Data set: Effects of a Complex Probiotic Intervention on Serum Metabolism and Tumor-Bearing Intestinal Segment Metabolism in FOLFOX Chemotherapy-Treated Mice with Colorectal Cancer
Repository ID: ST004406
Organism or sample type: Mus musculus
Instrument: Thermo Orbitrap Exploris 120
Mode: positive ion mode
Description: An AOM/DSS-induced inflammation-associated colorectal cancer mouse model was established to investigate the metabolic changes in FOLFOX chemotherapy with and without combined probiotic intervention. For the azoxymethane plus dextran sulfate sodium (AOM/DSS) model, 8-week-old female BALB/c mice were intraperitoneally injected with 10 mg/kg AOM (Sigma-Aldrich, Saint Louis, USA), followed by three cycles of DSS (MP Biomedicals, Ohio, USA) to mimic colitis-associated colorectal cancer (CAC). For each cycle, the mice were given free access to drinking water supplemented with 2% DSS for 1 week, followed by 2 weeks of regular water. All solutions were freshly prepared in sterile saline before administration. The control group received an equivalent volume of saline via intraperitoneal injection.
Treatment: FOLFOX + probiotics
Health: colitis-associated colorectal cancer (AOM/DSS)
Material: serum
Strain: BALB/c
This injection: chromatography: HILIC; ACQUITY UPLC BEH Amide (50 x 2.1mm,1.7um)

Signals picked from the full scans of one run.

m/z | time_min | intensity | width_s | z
100.112 | 3.19 | 7.2e4 | 11 | -
524.372 | 3.19 | 6.8e4 | 11 | -
128.082 | 3.19 | 6.7e4 | 11 | -
80.049 | 3.19 | 6.5e4 | 7 | -
85.132 | 3.20 | 2.2e6 | 3 | -
127.050 | 3.20 | 1.2e6 | 4 | 1
256.082 | 3.20 | 6.0e5 | 3 | -
175.119 | 3.20 | 5.7e5 | 7 | 1
242.114 | 3.20 | 5.0e5 | 2 | -
144.982 | 3.20 | 4.2e5 | 10 | -
200.176 | 3.20 | 3.8e5 | 5 | 1
75.055 | 3.20 | 2.6e5 | 10 | -
153.088 | 3.20 | 2.1e5 | 7 | -
146.980 | 3.20 | 1.9e5 | 10 | -
81.045 | 3.20 | 1.6e5 | 8 | -
213.087 | 3.20 | 1.5e5 | 6 | -
116.082 | 3.20 | 1.1e5 | 11 | -
147.113 | 3.20 | 1.0e5 | 12 | -
445.185 | 3.20 | 8.8e4 | 12 | -
269.053 | 3.20 | 8.5e4 | 8 | -
165.066 | 3.20 | 8.1e4 | 9 | -
228.196 | 3.20 | 7.5e4 | 9 | -
158.165 | 3.20 | 7.3e4 | 12 | -
154.061 | 3.20 | 7.3e4 | 9 | -
261.038 | 3.20 | 7.0e4 | 5 | -
190.107 | 3.21 | 2.7e6 | 3 | 1
84.126 | 3.21 | 2.2e6 | 2 | 1
283.140 | 3.21 | 5.3e5 | 3 | -
304.175 | 3.21 | 2.6e5 | 3 | -
122.081 | 3.21 | 8.7e4 | 9 | -
143.081 | 3.22 | 2.3e6 | 4 | 1
181.037 | 3.22 | 2.9e5 | 3 | -
372.238 | 3.22 | 2.5e5 | 4 | -
114.031 | 3.22 | 1.7e5 | 3 | -
85.137 | 3.22 | 1.3e5 | 3 | -
77.073 | 3.22 | 1.2e5 | 2 | -
159.194 | 3.24 | 3.0e6 | 3 | -
167.244 | 3.24 | 7.0e5 | 3 | -
83.120 | 3.24 | 4.5e5 | 3 | -
85.136 | 3.24 | 3.3e5 | 4 | -
